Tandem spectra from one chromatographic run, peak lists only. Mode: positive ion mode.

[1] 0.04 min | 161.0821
(161.0823, 999); (120.0556, 874); (93.0447, 567); (96.0444, 246); (121.0635, 246); (119.0604, 240); (134.0713, 176); (95.0603, 174);
(79.0292, 106); (92.0495, 95)

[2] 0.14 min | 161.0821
(161.0824, 999); (120.0557, 919); (93.0448, 601); (121.0635, 299); (96.0444, 248); (119.0605, 212); (134.0714, 201); (95.0604, 180);
(79.0293, 98); (111.0553, 90)

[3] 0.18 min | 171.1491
(171.1492, 999); (89.0710, 655); (83.0858, 171); (107.0852, 22)

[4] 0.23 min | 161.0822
(161.0824, 999); (120.0557, 941); (93.0448, 531); (121.0636, 266); (96.0444, 249); (119.0605, 210); (95.0604, 183); (134.0714, 181);
(79.0293, 104); (111.0554, 102)

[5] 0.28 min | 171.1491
(171.1494, 999); (89.0710, 703); (83.0856, 158); (165.7519, 20); (165.6610, 18); (84.7790, 16)

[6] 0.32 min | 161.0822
(161.0824, 999); (120.0557, 908); (93.0448, 579); (121.0635, 250); (96.0444, 241); (119.0605, 202); (134.0714, 187); (95.0604, 186);
(79.0293, 121); (111.0553, 105)

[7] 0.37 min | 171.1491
(171.1493, 999); (89.0709, 713); (83.0856, 131)

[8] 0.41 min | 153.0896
(110.0714, 999); (126.0425, 116); (111.0794, 99); (94.0526, 57); (153.0900, 35); (83.0606, 24)

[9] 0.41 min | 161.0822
(161.0824, 999); (120.0557, 884); (93.0448, 597); (121.0635, 251); (96.0445, 240); (119.0605, 202); (134.0714, 193); (95.0604, 170);
(79.0293, 127); (111.0553, 100)

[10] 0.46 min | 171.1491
(171.1493, 999); (89.0710, 719); (83.0857, 130); (120.1523, 16)

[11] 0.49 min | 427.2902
(83.0493, 999); (127.0754, 499); (141.0910, 299); (87.0443, 258); (101.0598, 191); (129.0913, 188); (81.0702, 173); (99.0442, 114);
(85.0651, 60); (427.2889, 44)

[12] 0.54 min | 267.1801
(220.9817, 999); (202.9707, 123); (192.9864, 116); (243.9978, 64); (219.9852, 46); (136.9965, 24)

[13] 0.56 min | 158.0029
(125.0026, 999); (106.9920, 529); (97.0077, 427); (78.9972, 103); (158.0031, 25)

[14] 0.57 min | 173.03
(150.0143, 999); (122.0193, 623); (132.0036, 242); (99.0033, 106); (149.9406, 46); (84.9599, 28); (131.9063, 26); (97.0075, 25);
(90.9032, 23); (131.9297, 21)

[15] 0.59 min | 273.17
(90.9767, 999); (273.1670, 527); (204.9571, 126)

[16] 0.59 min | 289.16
(90.9767, 999); (289.1620, 491); (220.9348, 307)

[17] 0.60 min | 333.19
(80.9480, 999); (333.1879, 993); (90.9766, 177); (216.9227, 129); (96.9218, 117); (206.8936, 100); (98.9191, 95); (82.9450, 76);
(196.8655, 54); (148.9353, 27)

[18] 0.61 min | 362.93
(304.9908, 999); (80.9480, 909); (82.9451, 903); (305.0847, 321); (164.9194, 256); (243.8831, 250); (188.1354, 238); (305.1558, 237);
(266.2354, 232); (129.8413, 216)

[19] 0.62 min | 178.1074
(178.1075, 999); (118.0863, 518); (160.0970, 400); (98.0601, 153); (100.0757, 85); (102.0550, 81); (142.0864, 73); (84.0445, 68);
(86.0601, 56); (85.0285, 53)

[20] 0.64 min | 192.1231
(192.1229, 999); (174.1126, 443); (98.0601, 383); (118.0863, 320); (88.0757, 252); (142.0863, 194); (132.1019, 145); (99.0441, 133);
(160.0971, 131); (116.0707, 117)

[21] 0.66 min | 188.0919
(128.0706, 999); (111.0441, 676); (84.0445, 621); (170.0812, 406); (126.0550, 361); (83.0493, 350); (110.0601, 232); (188.0917, 211);
(85.0285, 185); (82.0653, 124)

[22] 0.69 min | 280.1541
(280.1541, 999); (234.1490, 18); (262.1248, 18); (262.1024, 16); (134.0966, 15); (220.1327, 14); (182.1174, 13); (262.1476, 12);
(222.1128, 12); (165.1023, 8)

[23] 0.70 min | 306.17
(306.1697, 999); (262.1801, 25); (130.0865, 25); (96.0807, 18); (129.0182, 14); (88.0757, 13); (274.1438, 13); (87.0440, 12);
(130.0218, 11); (206.1176, 11)

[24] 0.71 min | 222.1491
(222.1490, 999); (116.0706, 156); (107.0855, 109); (138.0550, 43); (126.0550, 31); (98.0601, 28); (144.0655, 19); (84.0445, 14);
(186.0764, 13); (178.1227, 12)

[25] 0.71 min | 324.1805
(324.1805, 999); (160.0974, 16); (288.1058, 13); (278.1402, 13); (307.1288, 12); (306.1686, 11); (192.1383, 11); (121.0288, 11);
(98.0601, 10); (181.0494, 10)

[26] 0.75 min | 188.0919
(128.0706, 999); (84.0445, 693); (111.0441, 692); (126.0550, 581); (170.0812, 462); (83.0493, 337); (110.0601, 212); (85.0285, 172);
(188.0917, 155); (146.0811, 118)

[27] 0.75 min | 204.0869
(138.0550, 999); (126.0550, 702); (144.0656, 491); (84.0445, 355); (98.0601, 156); (96.0444, 152); (168.0656, 150); (186.0768, 123);
(97.0284, 95); (204.0857, 67)

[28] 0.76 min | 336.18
(336.1810, 999); (126.0551, 28); (138.0556, 26); (318.1711, 26); (319.1292, 24); (318.1387, 12); (97.0290, 9); (98.0602, 9);
(278.1409, 9); (186.0918, 9)

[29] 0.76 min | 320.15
(320.1498, 999); (302.1393, 178); (230.1537, 151); (258.1493, 65); (284.1273, 45); (256.1335, 39); (238.1233, 20); (302.1711, 17);
(288.1058, 15); (95.0494, 14)

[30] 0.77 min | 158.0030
(125.0026, 999); (106.9920, 498); (97.0076, 423); (78.9972, 114); (84.9598, 40); (158.0033, 21)

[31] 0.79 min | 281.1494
(281.1492, 999); (245.1285, 269); (263.1392, 250); (126.0552, 238); (138.0551, 227); (218.1027, 213); (168.0660, 126); (200.0916, 104);
(204.0870, 86); (186.0758, 75)

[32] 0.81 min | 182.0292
(159.0132, 999); (130.9819, 182); (116.9661, 147); (144.9975, 120); (156.9975, 74); (80.9451, 27)

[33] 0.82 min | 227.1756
(100.1121, 999); (227.1757, 456); (209.1649, 332); (83.0857, 53); (209.1360, 29)

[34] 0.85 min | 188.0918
(128.0706, 999); (111.0441, 722); (84.0445, 490); (170.0812, 427); (126.0550, 379); (83.0492, 337); (110.0601, 204); (188.0916, 200);
(85.0285, 179); (82.0652, 126)

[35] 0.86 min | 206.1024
(128.0706, 999); (170.0812, 787); (111.0441, 574); (188.0918, 358); (126.0550, 304); (146.0811, 273); (84.0445, 252); (188.1281, 252);
(110.0601, 222); (88.0757, 214)

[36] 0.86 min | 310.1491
(310.1487, 999); (292.1386, 994); (130.0863, 405); (146.0813, 275); (274.1279, 268); (116.0706, 209); (87.0441, 191); (260.1127, 134);
(98.0601, 124); (264.8680, 118)

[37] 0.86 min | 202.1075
(142.0863, 999); (125.0598, 721); (202.1071, 706); (84.0445, 639); (128.0706, 619); (111.0441, 543); (99.0441, 526); (184.0968, 448);
(124.0758, 442); (110.0601, 421)

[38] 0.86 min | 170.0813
(128.0706, 999); (111.0440, 787); (83.0493, 396); (110.0601, 343); (84.0445, 248); (82.0653, 167); (170.0810, 143); (96.0443, 121);
(152.0706, 102); (100.0756, 100)

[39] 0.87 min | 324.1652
(324.1649, 999); (306.1536, 490); (160.0969, 453); (130.0863, 184); (121.0285, 180); (144.1019, 158); (118.0863, 156); (181.0497, 149);
(146.0811, 144); (98.0601, 134)

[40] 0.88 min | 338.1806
(338.1833, 999); (118.0863, 744); (174.1125, 649); (160.0969, 550); (88.0758, 275); (98.0601, 266); (112.0756, 208); (320.1709, 188);
(142.0865, 183); (121.0285, 163)

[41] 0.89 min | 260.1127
(88.0758, 999); (242.1020, 380); (260.1128, 169); (153.0182, 144); (84.0446, 133); (169.0499, 93); (210.0761, 76); (125.0234, 71);
(201.1126, 62); (242.0186, 56)

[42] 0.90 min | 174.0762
(126.0550, 999); (84.0445, 701); (114.0550, 237); (128.0706, 154); (132.0656, 127); (156.0656, 100); (174.0767, 94); (96.0444, 85);
(97.0285, 68); (86.0601, 43)

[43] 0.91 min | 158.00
(125.0025, 999); (106.9920, 499); (97.0076, 399); (78.9972, 110)

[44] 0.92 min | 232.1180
(95.0492, 999); (126.0551, 978); (232.1163, 959); (214.1076, 856); (84.0445, 772); (155.0705, 745); (85.0285, 477); (140.0709, 475);
(182.0812, 448); (111.0441, 423)

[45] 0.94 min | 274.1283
(88.0756, 999); (274.1269, 756); (256.1173, 708); (102.0913, 584); (172.0970, 279); (169.0501, 174); (138.0915, 157); (224.0920, 124);
(206.0816, 120); (154.0862, 70)

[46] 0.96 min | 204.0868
(126.0550, 999); (84.0445, 670); (138.0550, 139); (204.0866, 105); (144.0656, 65); (87.0679, 54); (98.0601, 45); (128.0706, 36);
(168.0659, 31); (186.0768, 27)

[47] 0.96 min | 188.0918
(84.0445, 999); (126.0550, 896); (128.0706, 816); (111.0441, 391); (170.0813, 270); (188.0918, 229); (146.0812, 202); (83.0493, 163);
(110.0600, 137); (85.0285, 130)

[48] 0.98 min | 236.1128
(126.0550, 999); (118.0499, 424); (84.0446, 412); (204.0867, 260); (98.0601, 178); (218.1206, 175); (168.0651, 159); (218.0986, 148);
(158.0813, 142); (144.0653, 133)

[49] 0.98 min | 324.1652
(130.0862, 999); (306.1537, 970); (87.0442, 479); (85.0285, 469); (146.0814, 338); (111.0441, 262); (115.0754, 241); (98.0602, 231);
(127.0391, 219); (160.0969, 217)

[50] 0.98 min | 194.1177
(194.1178, 999); (135.0440, 414); (176.1069, 46); (107.0490, 36); (170.9730, 28); (149.0598, 25); (85.0283, 24); (176.0706, 19);
(127.0390, 19); (151.0758, 17)

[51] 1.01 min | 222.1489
(222.1491, 999); (116.0707, 155); (107.0856, 104); (178.1227, 19); (98.0601, 15); (204.1019, 13); (91.0543, 10)

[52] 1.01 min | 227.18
(100.1121, 999); (209.1650, 332); (209.0245, 55); (83.0856, 48); (209.0931, 22); (210.0763, 21)

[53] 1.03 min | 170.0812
(128.0706, 999); (111.0441, 768); (83.0493, 579); (84.0445, 485); (152.1071, 416); (110.0601, 379); (170.0817, 270); (152.0706, 255);
(82.0652, 213); (86.0601, 172)

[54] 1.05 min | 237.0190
(146.0601, 999); (229.0140, 784); (227.0347, 778); (213.0191, 167); (219.1129, 156); (192.1023, 129); (230.9928, 91); (219.1497, 78);
(190.9851, 68); (237.0197, 61)

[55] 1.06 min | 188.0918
(84.0445, 999); (126.0550, 811); (128.0706, 792); (111.0441, 581); (170.0813, 430); (83.0493, 401); (110.0601, 200); (85.0285, 185);
(188.0917, 185); (146.0813, 127)

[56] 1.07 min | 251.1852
(228.0355, 999); (117.0911, 842); (194.9406, 411); (212.9511, 268); (251.1816, 253); (230.0140, 213); (227.0348, 207); (233.1293, 177);
(233.0929, 173); (146.0600, 139)

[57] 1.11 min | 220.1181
(126.0550, 999); (170.0813, 972); (84.0445, 767); (128.0706, 708); (111.0440, 562); (83.0493, 329); (110.0600, 298); (188.0920, 243);
(152.0706, 191); (82.0653, 109)

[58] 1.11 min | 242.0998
(242.0993, 999); (224.0915, 48); (128.0708, 48); (182.1176, 44); (182.1538, 35); (110.0598, 32); (125.0600, 28); (224.1644, 28);
(95.0488, 27); (178.0867, 25)

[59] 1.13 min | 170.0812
(128.0706, 999); (83.0492, 843); (111.0441, 818); (84.0445, 816); (110.0601, 543); (170.0813, 458); (152.0704, 370); (82.0652, 260);
(86.0602, 188); (126.0548, 185)

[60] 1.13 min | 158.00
(125.0026, 999); (106.9920, 501); (97.0076, 414); (78.9972, 94); (98.0600, 28); (158.0031, 24)

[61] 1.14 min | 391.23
(391.2310, 999); (149.0235, 557); (167.0337, 68); (170.0814, 36); (111.0439, 18); (126.0548, 16); (97.0284, 12)

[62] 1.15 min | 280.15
(111.0438, 999); (262.1452, 955); (234.1117, 864); (167.0706, 684); (235.1068, 649); (84.0441, 625); (85.0286, 620); (213.0758, 616);
(83.0493, 580); (125.0602, 558)

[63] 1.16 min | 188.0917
(84.0445, 999); (126.0550, 923); (128.0707, 470); (111.0441, 242); (170.0811, 222); (188.0918, 177); (83.0493, 140); (146.0813, 139);
(110.0601, 130); (86.0600, 78)

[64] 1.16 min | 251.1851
(117.0910, 999); (251.1817, 311); (233.0932, 307); (233.1291, 216); (146.0603, 115); (189.1029, 103); (175.1336, 69); (205.0989, 52);
(219.1140, 48); (115.0762, 42)

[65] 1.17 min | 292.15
(292.1543, 999); (274.1055, 17); (246.1129, 17); (116.0708, 15); (192.1023, 13); (232.1343, 13); (83.0491, 12); (84.0444, 12);
(182.0812, 12); (87.0441, 12)

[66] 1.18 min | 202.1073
(83.0493, 999); (84.0445, 620); (128.0707, 574); (111.0441, 528); (110.0602, 436); (202.1071, 412); (126.0550, 387); (142.0866, 339);
(125.0596, 293); (142.0498, 229)

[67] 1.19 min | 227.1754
(100.1121, 999); (227.1753, 485); (209.1650, 302); (83.0855, 55)

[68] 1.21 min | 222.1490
(222.1491, 999); (116.0707, 164); (107.0855, 94); (178.1225, 17); (204.1023, 13); (91.0543, 12); (98.0601, 12); (204.0646, 10);
(119.0489, 10); (176.1070, 6)

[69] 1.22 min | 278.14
(278.1390, 999); (128.0709, 22); (232.1336, 21); (260.1307, 16); (115.0390, 15); (260.0897, 13); (87.0445, 12); (99.0436, 11);
(230.1309, 11); (151.0387, 11)

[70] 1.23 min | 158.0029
(125.0026, 999); (106.9920, 484); (97.0076, 391); (78.9972, 101); (98.0600, 48); (158.0030, 24)

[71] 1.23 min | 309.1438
(309.1452, 999); (124.1122, 303); (117.0911, 199); (291.1339, 185); (291.0992, 117); (184.1330, 39); (126.0549, 37); (273.0866, 34);
(263.1414, 32); (140.0710, 32)

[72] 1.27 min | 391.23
(391.2308, 999); (149.0235, 701); (167.0342, 63); (170.0818, 16); (98.0600, 15)

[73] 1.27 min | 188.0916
(84.0445, 999); (126.0550, 958); (128.0706, 925); (146.0813, 408); (111.0440, 266); (188.0918, 240); (114.0550, 190); (170.0809, 174);
(156.0655, 166); (86.0602, 145)

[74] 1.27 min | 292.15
(274.1062, 999); (274.1471, 870); (98.0598, 826); (156.1025, 806); (275.1406, 788); (275.1010, 756); (182.0812, 754); (226.2020, 734);
(124.0761, 714); (271.8310, 691)

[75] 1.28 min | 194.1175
(194.1178, 999); (135.0441, 271); (151.0755, 144); (165.0912, 74); (149.0599, 30); (176.1064, 23); (107.0492, 20); (170.9733, 17);
(163.0756, 15); (121.0649, 14)

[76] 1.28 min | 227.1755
(100.1121, 999); (227.1754, 434); (209.1649, 309); (139.0868, 32); (182.0815, 21); (83.0856, 21)

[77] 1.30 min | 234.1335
(75.0443, 999); (125.0597, 873); (98.0600, 715); (157.0862, 669); (142.0858, 503); (97.0647, 498); (99.0443, 498); (110.0602, 444);
(216.0288, 427); (140.0706, 425)

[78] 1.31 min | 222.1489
(222.1490, 999); (116.0707, 158); (107.0855, 102); (178.1228, 21); (204.1021, 15); (91.0543, 13); (176.1062, 13); (98.0600, 13);
(105.0699, 7); (204.1387, 6)

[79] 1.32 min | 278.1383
(278.1392, 999); (260.1298, 40); (232.1341, 21); (242.1536, 16); (115.0397, 15); (158.0807, 15); (83.0493, 14); (260.0907, 14);
(228.0856, 13); (110.0602, 13)

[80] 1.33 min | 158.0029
(125.0026, 999); (106.9920, 472); (97.0077, 408); (78.9972, 98); (98.0601, 70)

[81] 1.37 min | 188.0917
(126.0550, 999); (84.0446, 896); (128.0707, 532); (146.0813, 336); (156.0656, 166); (114.0550, 154); (188.0924, 144); (111.0441, 90);
(86.0602, 85); (96.0445, 69)

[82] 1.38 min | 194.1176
(194.1178, 999); (135.0441, 207); (151.0754, 173); (165.0911, 110); (163.0755, 20); (149.0598, 19); (107.0492, 17); (162.0913, 17);
(137.0602, 14); (131.0492, 13)

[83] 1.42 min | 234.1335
(75.0444, 999); (125.0597, 820); (157.0861, 629); (99.0441, 546); (110.0599, 492); (169.0500, 479); (142.0862, 437); (184.0973, 321);
(152.0711, 318); (111.0444, 299)

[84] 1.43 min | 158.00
(125.0025, 999); (106.9919, 483); (97.0076, 432); (78.9971, 101); (98.0600, 63)

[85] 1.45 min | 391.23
(391.2310, 999); (149.0234, 682); (167.0341, 60); (126.0551, 17)

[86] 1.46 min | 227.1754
(100.1120, 999); (227.1753, 529); (209.1650, 307); (83.0856, 44); (209.0938, 23); (209.1335, 22)

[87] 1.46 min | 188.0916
(126.0550, 999); (84.0445, 882); (128.0706, 539); (146.0812, 332); (114.0550, 182); (156.0656, 164); (188.0919, 147); (111.0441, 89);
(86.0602, 86); (96.0445, 69)

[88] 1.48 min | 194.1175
(194.1177, 999); (135.0440, 397); (107.0490, 38); (149.0597, 29); (176.1072, 23); (170.9733, 14); (121.0648, 13)

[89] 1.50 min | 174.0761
(132.0656, 999); (128.0706, 380); (100.0393, 365); (142.0499, 328); (114.0550, 141); (156.0656, 133); (96.0444, 118); (174.0762, 105);
(86.0600, 70); (88.0757, 55)

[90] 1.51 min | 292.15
(192.1385, 999); (274.1458, 940); (98.0601, 827); (275.1022, 723); (230.1182, 632); (86.0604, 616); (275.1417, 595); (150.0910, 516);
(136.0766, 511); (146.0805, 500)

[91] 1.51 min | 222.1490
(222.1489, 999); (116.0706, 137); (107.0856, 72); (204.1022, 20); (204.1390, 17); (178.1225, 16); (176.1065, 14); (91.0546, 7);
(204.0652, 6); (98.0600, 6)

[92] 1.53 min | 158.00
(125.0026, 999); (106.9920, 499); (97.0076, 411); (78.9972, 106); (98.0601, 102); (140.0708, 21)

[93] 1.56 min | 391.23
(391.2314, 999); (149.0235, 738); (167.0344, 57); (84.0447, 17); (188.0927, 16)

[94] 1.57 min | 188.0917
(126.0550, 999); (84.0445, 893); (128.0706, 317); (146.0812, 248); (156.0656, 122); (188.0919, 120); (114.0550, 108); (86.0602, 52);
(96.0444, 47); (111.0441, 24)

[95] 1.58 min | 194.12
(194.1177, 999); (135.0441, 459); (107.0490, 37); (149.0599, 27); (176.1072, 19); (170.9733, 16); (176.0712, 13)

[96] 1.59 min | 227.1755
(100.1121, 999); (227.1753, 429); (209.1651, 308); (83.0857, 54); (209.0945, 38); (116.0710, 23); (168.0655, 22); (167.0820, 21)

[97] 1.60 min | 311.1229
(83.0493, 999); (311.1239, 598); (293.1133, 253); (141.0908, 167); (87.0442, 141); (101.0598, 127); (159.1015, 123); (127.0753, 118);
(265.1178, 106); (293.1514, 94)

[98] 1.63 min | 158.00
(125.0026, 999); (106.9920, 488); (97.0077, 390); (78.9972, 97); (98.0601, 79); (158.0031, 22)

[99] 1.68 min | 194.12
(194.1178, 999); (135.0441, 397); (107.0492, 28); (149.0598, 24); (170.9732, 21); (176.1068, 17); (176.0706, 17); (121.0645, 11)

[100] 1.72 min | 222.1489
(222.1488, 999); (116.0706, 161); (107.0855, 83); (204.1020, 24); (178.1225, 23); (176.1073, 19); (91.0542, 17); (204.0653, 16);
(204.1383, 16); (204.0847, 8)

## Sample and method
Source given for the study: environmental samples
Mass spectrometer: Q Exactive
Study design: Coral reef dissolved organic matter was extracted from incubation experiments in Hawaii and analysed by untargeted LC-MS/MS. The design likely compares incubations with different benthic organisms and water sources.
Preparation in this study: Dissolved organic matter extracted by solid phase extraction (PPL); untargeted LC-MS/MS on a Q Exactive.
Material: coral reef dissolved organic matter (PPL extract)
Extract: solid phase extraction PPL
Setting: coral reef incubation experiment
Project: Coral reef DOM - REACTOME Hawaii 2017
Repository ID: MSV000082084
